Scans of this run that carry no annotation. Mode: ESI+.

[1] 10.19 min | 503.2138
[229.0959, 100%]
[184.0753, 64%]
[230.1021, 16%]
[183.0914, 15%]
[188.0705, 14%]
[501.3768, 11%]
[130.0631, 6%]
[257.0925, 6%]
[185.0805, 5%]
[255.1479, 3%]
[231.1073, 3%]
[265.1310, 3%]
[199.1038, 3%]
[283.1479, 3%]
[112.0738, 2%]
[189.0726, 2%]
[256.1496, 2%]
[159.0931, 2%]
[293.1269, 2%]

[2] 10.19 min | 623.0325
[623.0328, 100%]
[540.0042, 86%]
[558.0123, 31%]
[477.9895, 28%]
[393.9708, 24%]
[475.9929, 18%]
[455.9883, 18%]
[415.9739, 13%]
[413.9757, 12%]
[541.0075, 12%]
[331.9537, 10%]
[351.9610, 9%]
[289.9412, 8%]
[204.9708, 7%]
[457.9772, 7%]
[416.9483, 6%]
[290.9305, 6%]
[333.9446, 5%]
[329.9555, 5%]
[274.9335, 5%]
[395.9643, 5%]
[373.9635, 5%]

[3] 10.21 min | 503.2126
[229.0963, 100%]
[184.0748, 58%]
[183.0905, 19%]
[130.0645, 14%]
[230.0961, 13%]
[185.0799, 9%]
[188.0665, 8%]
[257.0932, 6%]
[501.3600, 6%]
[461.2739, 5%]
[311.1383, 4%]
[156.0799, 4%]
[199.1066, 4%]
[148.0609, 3%]
[247.1078, 3%]
[185.1031, 3%]
[240.0626, 3%]
[255.1456, 3%]
[231.1000, 3%]
[194.0583, 2%]
[196.0747, 2%]
[159.0899, 2%]

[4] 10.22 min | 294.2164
[249.1575, 100%]
[294.2158, 44%]
[221.1642, 21%]
[201.1002, 20%]
[125.0682, 20%]
[247.1416, 18%]
[137.0725, 13%]
[222.1688, 13%]
[158.0574, 13%]
[165.1030, 12%]
[248.1446, 11%]
[247.1166, 11%]
[193.1359, 8%]
[218.0014, 7%]
[125.0935, 7%]
[241.1309, 7%]
[252.1264, 7%]
[131.0663, 6%]
[136.0708, 6%]
[195.0995, 6%]
[130.0613, 6%]
[189.0682, 5%]

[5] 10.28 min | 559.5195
[559.5166, 100%]
[203.0416, 9%]
[252.0275, 5%]
[539.4210, 5%]
[214.9806, 5%]
[299.1826, 5%]
[254.2520, 5%]
[109.0249, 5%]
[290.1089, 5%]
[114.0868, 5%]
[115.0808, 4%]
[151.0869, 4%]
[516.2164, 4%]
[371.0971, 4%]
[429.1777, 4%]
[203.0916, 4%]
[443.1940, 4%]
[173.0335, 4%]
[174.0227, 4%]
[500.3460, 4%]
[273.1219, 4%]
[338.0183, 4%]

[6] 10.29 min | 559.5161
[559.5174, 100%]
[229.1575, 6%]
[159.1148, 5%]
[557.2574, 5%]
[522.2605, 5%]
[557.4256, 4%]
[284.1347, 4%]
[263.1408, 4%]
[141.0951, 4%]
[293.0909, 3%]
[330.0697, 3%]
[169.0612, 3%]
[200.0367, 3%]
[172.9835, 3%]
[191.0593, 3%]
[557.3647, 3%]
[310.0708, 3%]
[395.1427, 3%]
[217.1270, 3%]
[207.0508, 3%]
[300.1456, 3%]
[308.1197, 3%]

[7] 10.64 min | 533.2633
[282.2788, 100%]
[489.2659, 27%]
[279.1342, 26%]
[392.2126, 20%]
[531.4822, 18%]
[531.3871, 15%]
[461.2755, 12%]
[318.2125, 11%]
[346.2155, 11%]
[299.2996, 10%]
[393.2169, 9%]
[255.1130, 9%]
[433.1807, 9%]
[484.1938, 8%]
[531.3319, 8%]
[374.2033, 8%]
[386.1275, 7%]
[276.1374, 7%]
[134.0662, 7%]
[311.2518, 7%]
[383.3298, 7%]
[263.1324, 6%]

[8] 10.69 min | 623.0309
[623.0312, 100%]
[540.0050, 88%]
[477.9884, 50%]
[558.0161, 34%]
[413.9809, 22%]
[393.9698, 22%]
[475.9931, 19%]
[541.0043, 18%]
[331.9504, 17%]
[415.9693, 13%]
[351.9609, 11%]
[287.9455, 10%]
[455.9859, 10%]
[289.9408, 10%]
[333.9512, 8%]
[309.9553, 7%]
[371.9640, 6%]
[457.9838, 6%]
[290.9270, 6%]
[559.0118, 6%]
[250.9083, 6%]
[542.0154, 5%]

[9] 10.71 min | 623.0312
[623.0314, 100%]
[540.0061, 97%]
[477.9890, 37%]
[558.0172, 37%]
[475.9898, 26%]
[455.9897, 19%]
[393.9697, 18%]
[413.9757, 17%]
[541.0057, 14%]
[290.9299, 13%]
[415.9723, 13%]
[351.9591, 10%]
[559.0264, 10%]
[457.9821, 8%]
[269.9413, 7%]
[329.9579, 7%]
[416.9605, 7%]
[289.9509, 7%]
[349.9675, 6%]
[373.9623, 6%]
[476.9979, 6%]
[559.5099, 6%]

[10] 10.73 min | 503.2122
[229.0962, 100%]
[184.0736, 43%]
[230.0982, 21%]
[183.0894, 19%]
[185.0774, 14%]
[188.0730, 12%]
[283.1423, 10%]
[159.0907, 10%]
[130.0621, 7%]
[503.2192, 6%]
[461.2689, 6%]
[156.0820, 5%]
[199.1105, 5%]
[162.0545, 5%]
[189.0741, 5%]
[181.0573, 4%]
[148.0603, 4%]
[163.0069, 4%]
[293.1230, 4%]
[257.0878, 4%]
[132.0796, 4%]
[229.0604, 4%]

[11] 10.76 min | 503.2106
[229.0960, 100%]
[184.0747, 56%]
[230.0997, 17%]
[183.0906, 14%]
[185.0740, 14%]
[283.1422, 13%]
[188.0699, 11%]
[130.0605, 7%]
[159.0882, 7%]
[257.0927, 6%]
[501.3827, 5%]
[166.0853, 5%]
[199.1088, 4%]
[255.1470, 4%]
[225.0990, 4%]
[293.1133, 4%]
[131.0674, 4%]
[99.0785, 3%]
[231.1069, 3%]
[244.1429, 3%]
[414.3188, 3%]
[398.2088, 3%]

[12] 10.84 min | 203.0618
[203.0645, 100%]
[188.0345, 17%]
[159.0893, 16%]
[169.0770, 11%]
[163.0959, 9%]
[122.0644, 9%]
[140.1020, 8%]
[157.1755, 7%]
[106.0629, 6%]
[119.0525, 6%]
[163.0328, 6%]
[143.0706, 5%]

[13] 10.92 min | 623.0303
[540.0050, 100%]
[623.0327, 79%]
[477.9906, 59%]
[393.9642, 23%]
[455.9876, 23%]
[413.9820, 19%]
[558.0207, 18%]
[351.9588, 18%]
[415.9713, 15%]
[476.0015, 15%]
[282.2698, 10%]
[289.9475, 9%]
[541.0114, 9%]
[269.9342, 8%]
[430.1962, 8%]
[456.9871, 8%]
[476.9962, 8%]
[229.1578, 8%]
[620.2367, 8%]
[333.9487, 7%]
[292.9199, 7%]
[167.9988, 6%]

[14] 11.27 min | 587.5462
[587.5474, 100%]
[261.0479, 7%]
[283.2766, 7%]
[459.2053, 6%]
[437.1839, 6%]
[330.0906, 5%]
[115.0999, 5%]
[160.0348, 5%]
[245.0511, 5%]
[313.0281, 4%]
[148.9392, 4%]
[519.2521, 4%]
[215.1396, 4%]
[523.1996, 4%]
[233.0926, 4%]
[551.2257, 4%]
[470.1754, 4%]
[218.0811, 4%]
[260.0906, 4%]
[436.1047, 4%]

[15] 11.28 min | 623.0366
[540.0059, 100%]
[623.0376, 76%]
[477.9876, 42%]
[393.9750, 24%]
[558.0083, 22%]
[476.0020, 22%]
[415.9616, 17%]
[455.9899, 14%]
[373.9676, 12%]
[413.9712, 11%]
[559.0223, 10%]
[273.1289, 10%]
[354.0843, 10%]
[416.9665, 10%]
[505.3153, 9%]
[290.9368, 9%]
[354.1980, 9%]
[494.0118, 9%]
[540.9824, 8%]
[331.9480, 8%]
[381.1020, 8%]
[184.0732, 8%]

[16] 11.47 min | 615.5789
[615.5781, 100%]
[559.5209, 8%]
[343.2158, 6%]
[466.1013, 5%]
[348.1351, 5%]
[118.0863, 5%]
[181.0910, 5%]
[428.1566, 4%]
[368.9895, 4%]
[301.1832, 4%]
[283.0946, 4%]
[176.1185, 4%]
[131.0068, 4%]
[188.0408, 4%]
[206.0511, 4%]
[441.2045, 4%]
[491.2224, 4%]
[573.4777, 4%]

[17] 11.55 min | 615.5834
[615.5803, 100%]
[559.5082, 10%]
[107.0617, 7%]
[337.0815, 6%]
[142.0480, 6%]
[408.1982, 6%]
[559.1458, 6%]
[283.0667, 6%]
[367.2315, 6%]
[273.1046, 5%]
[136.0434, 5%]
[175.0388, 5%]
[596.2365, 5%]
[373.1465, 5%]
[289.1329, 5%]

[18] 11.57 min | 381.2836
[381.2851, 100%]
[336.2283, 89%]
[291.1689, 73%]
[234.1100, 38%]
[279.1658, 17%]
[225.1539, 14%]
[126.0873, 14%]
[265.1509, 12%]
[206.1142, 11%]
[236.1253, 10%]
[292.1825, 10%]
[112.0694, 9%]
[180.1003, 9%]
[176.0626, 8%]
[337.2362, 8%]
[157.1247, 8%]
[222.1484, 8%]
[263.1267, 8%]
[178.0918, 8%]
[127.0891, 7%]
[235.1368, 6%]
[121.0615, 6%]

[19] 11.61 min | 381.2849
[381.2823, 100%]
[291.1688, 71%]
[336.2282, 64%]
[234.1128, 31%]
[225.1553, 22%]
[337.2331, 19%]
[279.1711, 18%]
[126.0924, 18%]
[292.1719, 16%]
[236.1245, 10%]
[180.0971, 10%]
[336.1864, 8%]
[112.0739, 8%]
[175.0333, 7%]
[206.0825, 6%]
[226.1648, 5%]
[153.0369, 5%]
[193.0512, 5%]
[206.1218, 5%]
[349.1321, 5%]
[265.1603, 5%]
[338.2308, 4%]

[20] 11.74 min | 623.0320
[540.0048, 100%]
[623.0292, 79%]
[475.9944, 38%]
[558.0157, 33%]
[541.0018, 31%]
[393.9796, 25%]
[455.9847, 22%]
[477.9836, 21%]
[415.9792, 18%]
[175.0320, 17%]
[289.9503, 15%]
[269.9309, 13%]
[621.2427, 13%]
[248.9866, 11%]
[290.0081, 11%]
[413.1957, 11%]
[620.1801, 10%]
[478.9926, 10%]
[381.2886, 10%]
[189.9671, 10%]
[450.2007, 10%]
[467.1755, 9%]

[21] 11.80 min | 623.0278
[540.0056, 100%]
[477.9875, 45%]
[558.0120, 43%]
[475.9916, 28%]
[455.9846, 20%]
[413.9800, 18%]
[393.9658, 17%]
[331.9549, 14%]
[476.9774, 14%]
[541.0150, 14%]
[164.9911, 12%]
[415.9363, 12%]
[331.1092, 11%]
[233.0863, 10%]
[559.0276, 9%]
[266.1667, 8%]
[523.1699, 8%]
[227.9837, 8%]
[324.1072, 8%]
[184.0817, 8%]
[219.0632, 8%]
[248.0688, 8%]

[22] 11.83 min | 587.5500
[587.5497, 100%]
[437.1946, 21%]
[175.0342, 12%]
[584.2426, 11%]
[519.2579, 9%]
[162.0527, 8%]
[330.1013, 7%]
[461.1286, 6%]
[203.0271, 6%]
[211.1418, 6%]
[541.2220, 6%]
[544.2512, 6%]
[546.1610, 6%]
[137.0581, 6%]
[214.9795, 6%]
[232.9790, 6%]
[385.1645, 6%]
[411.1929, 6%]
[231.0773, 6%]
[286.0476, 5%]
[336.2201, 5%]

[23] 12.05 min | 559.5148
[559.5135, 100%]
[175.0337, 15%]
[312.0608, 10%]
[161.0305, 7%]
[360.1927, 7%]
[293.0801, 6%]
[387.1356, 6%]
[317.1109, 6%]
[263.1355, 6%]
[117.0867, 6%]
[219.0686, 6%]
[259.0882, 5%]
[426.1116, 5%]
[375.0264, 5%]
[511.1610, 5%]
[447.2039, 5%]
[495.2507, 5%]
[176.0625, 5%]
[240.9939, 5%]

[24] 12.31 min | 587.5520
[587.5456, 100%]
[175.0302, 12%]
[176.0567, 6%]
[449.1826, 6%]
[437.1953, 5%]
[252.0016, 5%]
[310.3092, 5%]
[332.1519, 4%]
[304.0843, 4%]

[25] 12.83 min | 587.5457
[587.5444, 100%]
[313.0394, 3%]
[543.2277, 3%]
[176.0343, 3%]
[214.9729, 3%]
[315.0905, 3%]
[475.0995, 3%]
[184.9833, 3%]
[136.0747, 2%]
[233.0793, 2%]
[283.1098, 2%]
[379.0958, 2%]
[500.2739, 2%]
[176.0690, 2%]
[271.0955, 2%]

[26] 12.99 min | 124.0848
[124.0851, 100%]
[107.0574, 6%]
[106.0620, 4%]
[107.0385, 4%]

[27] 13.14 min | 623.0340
[540.0042, 100%]
[623.0317, 97%]
[477.9874, 40%]
[558.0182, 33%]
[475.9964, 23%]
[393.9755, 23%]
[455.9866, 19%]
[415.9746, 17%]
[413.9783, 14%]
[541.0065, 12%]
[331.9536, 11%]
[351.9565, 8%]
[353.9543, 8%]
[478.9777, 8%]
[457.9814, 7%]
[333.9481, 5%]
[289.9379, 5%]
[539.9490, 5%]
[244.1268, 5%]
[559.0241, 4%]
[204.9718, 4%]
[290.9280, 4%]

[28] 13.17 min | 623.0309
[623.0325, 100%]
[540.0042, 94%]
[477.9875, 45%]
[558.0163, 35%]
[393.9720, 28%]
[475.9907, 20%]
[415.9705, 18%]
[455.9854, 18%]
[541.0084, 16%]
[331.9541, 14%]
[413.9760, 11%]
[289.9433, 7%]
[457.9842, 7%]
[291.9376, 7%]
[351.9624, 6%]
[395.9684, 6%]
[274.9321, 6%]
[478.9882, 5%]
[269.9331, 4%]
[287.9437, 4%]
[333.9445, 4%]
[309.9535, 4%]

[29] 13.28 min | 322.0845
[152.0562, 100%]
[153.0370, 18%]
[317.1012, 15%]
[271.0932, 8%]
[135.0333, 8%]
[204.9785, 7%]
[260.9060, 7%]
[97.0278, 7%]
[301.0582, 6%]
[231.1345, 6%]
[244.8569, 5%]
[254.9079, 5%]
[311.0515, 5%]
[184.0979, 5%]
[281.0860, 5%]
[169.9508, 5%]
[185.0847, 5%]
[296.9090, 4%]
[304.1184, 4%]
[306.9060, 4%]
[240.9354, 4%]
[243.9107, 4%]

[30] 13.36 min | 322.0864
[152.0562, 100%]
[204.9735, 11%]
[296.9204, 10%]
[153.0427, 10%]
[282.9047, 8%]
[168.9536, 6%]
[317.0969, 6%]
[302.9148, 5%]
[314.9251, 5%]
[120.0791, 4%]
[130.0689, 4%]
[135.0283, 4%]
[206.1669, 4%]
[257.0663, 3%]
[97.0263, 3%]
[308.0503, 3%]
[200.0154, 3%]
[211.1391, 3%]
[215.1190, 3%]
[217.8982, 3%]
[220.0696, 3%]
[247.0824, 3%]

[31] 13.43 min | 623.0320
[623.0316, 100%]
[540.0072, 89%]
[477.9909, 35%]
[558.0175, 28%]
[393.9695, 25%]
[475.9954, 20%]
[455.9872, 19%]
[413.9776, 16%]
[415.9726, 12%]
[541.0055, 11%]
[351.9597, 11%]
[331.9518, 9%]
[289.9413, 8%]
[457.9825, 7%]
[478.9857, 5%]
[291.9359, 5%]
[287.9486, 5%]
[353.9573, 5%]
[269.9350, 5%]
[395.9633, 4%]
[559.0142, 4%]
[290.9240, 4%]

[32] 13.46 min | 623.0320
[540.0060, 100%]
[623.0330, 90%]
[477.9896, 39%]
[558.0165, 34%]
[475.9935, 26%]
[393.9705, 21%]
[455.9870, 18%]
[415.9727, 13%]
[413.9751, 13%]
[541.0070, 11%]
[331.9524, 11%]
[351.9584, 10%]
[457.9846, 7%]
[289.9424, 6%]
[353.9542, 5%]
[395.9635, 5%]
[329.9577, 5%]
[287.9484, 5%]
[478.9883, 4%]
[291.9395, 4%]
[269.9347, 4%]
[559.0188, 4%]

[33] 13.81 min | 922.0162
[922.0164, 100%]
[183.1477, 14%]
[229.1561, 11%]
[274.0907, 11%]
[204.0873, 11%]
[197.0394, 10%]
[850.9551, 9%]
[132.9855, 9%]
[685.0771, 8%]
[168.0669, 8%]
[622.0273, 8%]
[699.9862, 8%]
[121.0262, 7%]
[212.1061, 7%]
[235.1411, 7%]
[256.0830, 7%]
[634.5381, 7%]
[697.1278, 7%]
[840.7245, 7%]
[629.8403, 7%]
[720.7797, 7%]
[213.0921, 6%]

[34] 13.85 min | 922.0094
[922.0120, 100%]
[274.0905, 14%]
[275.0952, 8%]
[168.0666, 7%]
[197.0456, 7%]
[303.1291, 6%]
[783.3059, 6%]
[700.1444, 5%]
[230.1118, 5%]
[366.1420, 5%]
[235.1439, 5%]
[249.0714, 5%]
[292.0985, 5%]
[718.7847, 5%]
[156.9705, 5%]
[166.0768, 5%]
[368.0619, 5%]
[641.3033, 5%]
[189.0852, 5%]

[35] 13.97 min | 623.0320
[540.0057, 100%]
[623.0328, 93%]
[477.9894, 39%]
[558.0161, 34%]
[475.9934, 24%]
[393.9699, 21%]
[455.9868, 18%]
[413.9744, 17%]
[415.9715, 15%]
[331.9540, 12%]
[541.0051, 9%]
[289.9423, 9%]
[457.9827, 7%]
[351.9608, 5%]
[290.9274, 5%]
[559.0156, 5%]
[353.9511, 5%]
[329.9544, 4%]
[478.9867, 4%]
[333.9489, 4%]
[311.9467, 4%]
[125.9902, 4%]

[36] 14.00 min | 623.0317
[623.0322, 100%]
[540.0061, 97%]
[477.9892, 42%]
[558.0168, 31%]
[475.9967, 23%]
[393.9710, 22%]
[455.9886, 19%]
[415.9737, 14%]
[331.9533, 13%]
[413.9763, 12%]
[351.9583, 9%]
[541.0101, 9%]
[457.9834, 7%]
[289.9431, 7%]
[353.9564, 6%]
[478.9877, 5%]
[352.9419, 5%]
[269.9391, 5%]
[329.9600, 5%]
[125.9899, 4%]
[395.9644, 4%]
[559.0206, 4%]

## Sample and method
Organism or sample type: Staphylococcus aureus
Acquired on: maXis
Medium: BHI liquid medium
Setting: anaerobic culture
Method: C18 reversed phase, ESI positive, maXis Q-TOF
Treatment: monoculture
Material: culture supernatant XAD16 extract
Strain: JE2
Project: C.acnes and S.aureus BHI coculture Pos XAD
